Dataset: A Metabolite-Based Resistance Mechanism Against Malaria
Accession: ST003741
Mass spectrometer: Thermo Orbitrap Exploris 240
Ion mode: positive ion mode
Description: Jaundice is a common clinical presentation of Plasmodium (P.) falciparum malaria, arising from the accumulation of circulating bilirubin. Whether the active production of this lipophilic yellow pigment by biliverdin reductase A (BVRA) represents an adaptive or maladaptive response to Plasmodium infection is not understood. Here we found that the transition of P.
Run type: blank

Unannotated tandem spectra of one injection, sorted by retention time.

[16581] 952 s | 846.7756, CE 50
110.071/100
191.973/32
286.901/34
419.424/33
773.193/40

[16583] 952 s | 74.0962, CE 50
46.065/11
74.096/100

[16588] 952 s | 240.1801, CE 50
67.647/99
84.874/100
95.059/95

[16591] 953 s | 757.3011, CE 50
110.071/100
223.519/53
255.090/69

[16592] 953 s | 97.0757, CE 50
43.508/11
82.139/11
83.416/11
97.076/100

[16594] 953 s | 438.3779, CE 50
183.769/97
349.273/100

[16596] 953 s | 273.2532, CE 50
105.810/89
201.121/100

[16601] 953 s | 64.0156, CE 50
40.137/99
41.136/87
41.978/94
42.867/92
44.192/100
44.336/85
44.825/89
45.949/90
46.981/76
48.058/87
49.061/82
49.900/93
49.905/94
50.624/87
51.868/84
51.895/88
53.159/88
54.712/99
55.884/100
58.191/85
58.536/92
60.298/84

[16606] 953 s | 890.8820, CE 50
816.845/100

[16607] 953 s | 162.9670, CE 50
41.200/100
42.318/80
44.950/83
45.960/89
64.797/77
152.943/88

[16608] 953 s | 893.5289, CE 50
401.906/82
464.966/90
490.025/79
504.331/81
576.295/87
577.971/90
651.334/93
658.918/100
711.862/94
746.435/95
764.494/84
786.081/94
798.900/91
817.605/83
824.407/91
836.848/85
866.202/97
888.832/95

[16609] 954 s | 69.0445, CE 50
42.793/10
64.713/10
69.045/100

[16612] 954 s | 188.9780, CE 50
69.867/94
142.932/97
175.412/96
181.724/100

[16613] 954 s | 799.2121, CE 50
84.081/70
89.018/28
110.072/100
332.072/29
394.695/28
441.790/29

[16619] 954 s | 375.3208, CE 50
81.521/89
95.005/100
110.209/80
318.153/100

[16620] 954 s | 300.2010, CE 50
66.844/88
90.463/100
106.963/91
179.925/83
182.655/85
260.100/86

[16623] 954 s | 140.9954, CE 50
49.447/58
58.933/100
66.481/49
68.759/50
95.911/56
108.204/52
117.288/49
117.970/97
120.438/50

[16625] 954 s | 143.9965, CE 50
40.418/65
48.473/65
63.667/67
69.561/69
72.081/100
141.689/70

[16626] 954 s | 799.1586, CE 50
84.081/61
86.096/49
110.071/100
129.102/46
155.043/26
358.256/26
582.790/31

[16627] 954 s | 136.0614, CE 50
41.352/14
52.569/12
120.663/13
136.062/100

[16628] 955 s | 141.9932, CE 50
67.224/94
74.086/100
93.572/85
108.790/78
112.288/83
118.968/97

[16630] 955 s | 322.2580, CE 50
70.787/100
140.005/100

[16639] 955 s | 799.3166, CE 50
814.497/96
1075.200/100

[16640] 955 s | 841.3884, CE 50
506.485/85
617.029/100

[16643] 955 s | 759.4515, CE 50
84.081/59
110.071/100
113.571/30
113.906/33
193.257/30
228.407/30
374.625/35

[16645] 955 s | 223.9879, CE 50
62.038/100
71.516/83
76.083/76
92.808/71
94.695/73
146.696/80
175.692/78

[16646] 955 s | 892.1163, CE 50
106.017/26
110.071/100
141.103/30
192.821/30
402.475/31
628.157/31
767.361/34

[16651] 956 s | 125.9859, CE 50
40.683/61
53.824/52
53.974/60
58.657/52
80.802/60
84.960/100
108.557/62
118.610/54

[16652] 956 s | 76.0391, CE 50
48.259/65
52.357/57
73.693/59
76.039/100

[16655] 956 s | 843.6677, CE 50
102.874/16
110.071/100
129.103/29
681.109/18

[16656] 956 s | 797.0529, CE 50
664.381/100

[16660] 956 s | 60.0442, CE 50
42.034/2
43.018/35
60.044/100

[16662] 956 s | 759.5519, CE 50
84.080/70
110.072/100
257.253/40
259.200/42
284.301/46
625.818/49

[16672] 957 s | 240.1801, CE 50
57.080/77
73.945/72
75.909/89
75.931/94
104.982/100
118.849/90
136.994/96

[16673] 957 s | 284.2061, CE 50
52.279/81
69.789/88
81.142/82
94.513/71
95.236/65
166.143/73
203.182/79
228.428/100

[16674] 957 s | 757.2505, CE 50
110.071/100
189.213/38
202.833/46
277.042/46
440.295/48
570.487/57

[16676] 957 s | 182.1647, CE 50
41.633/95
42.801/90
48.002/100
56.672/98
57.783/93
125.672/97

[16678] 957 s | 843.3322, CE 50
110.071/100
120.082/39
389.032/36
417.310/33
453.128/34

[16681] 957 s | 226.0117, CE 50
63.724/95
91.172/100
94.551/98
223.756/98

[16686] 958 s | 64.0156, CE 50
47.188/100
48.777/89
54.506/88

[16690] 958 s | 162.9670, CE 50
49.414/100
76.655/96
118.010/95

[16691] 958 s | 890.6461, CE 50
411.848/89
424.733/100
459.573/99
467.511/86
485.436/96
507.904/99
515.681/92
556.363/98
611.581/89
637.009/91
656.661/98
694.464/89
716.807/98
719.471/93
823.068/84

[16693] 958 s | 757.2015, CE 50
82.263/78
84.081/88
93.658/75
228.421/100
298.431/79
448.982/88

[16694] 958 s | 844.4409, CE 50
536.768/100

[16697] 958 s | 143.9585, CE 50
59.250/73
60.568/61
72.081/100
97.016/58
117.289/60

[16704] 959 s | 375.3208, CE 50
70.325/86
102.121/83
216.269/80
272.398/100
348.356/77

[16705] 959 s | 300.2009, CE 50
50.025/85
64.992/100
87.119/92
102.066/81

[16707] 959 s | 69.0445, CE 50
57.163/10
69.045/100

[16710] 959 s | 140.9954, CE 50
40.788/48
63.666/52
117.970/100

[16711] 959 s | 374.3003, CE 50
50.497/100
50.722/75
53.156/92
111.909/80
128.513/83
244.068/96

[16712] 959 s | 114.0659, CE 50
42.067/19
44.049/100
72.080/34
114.066/62
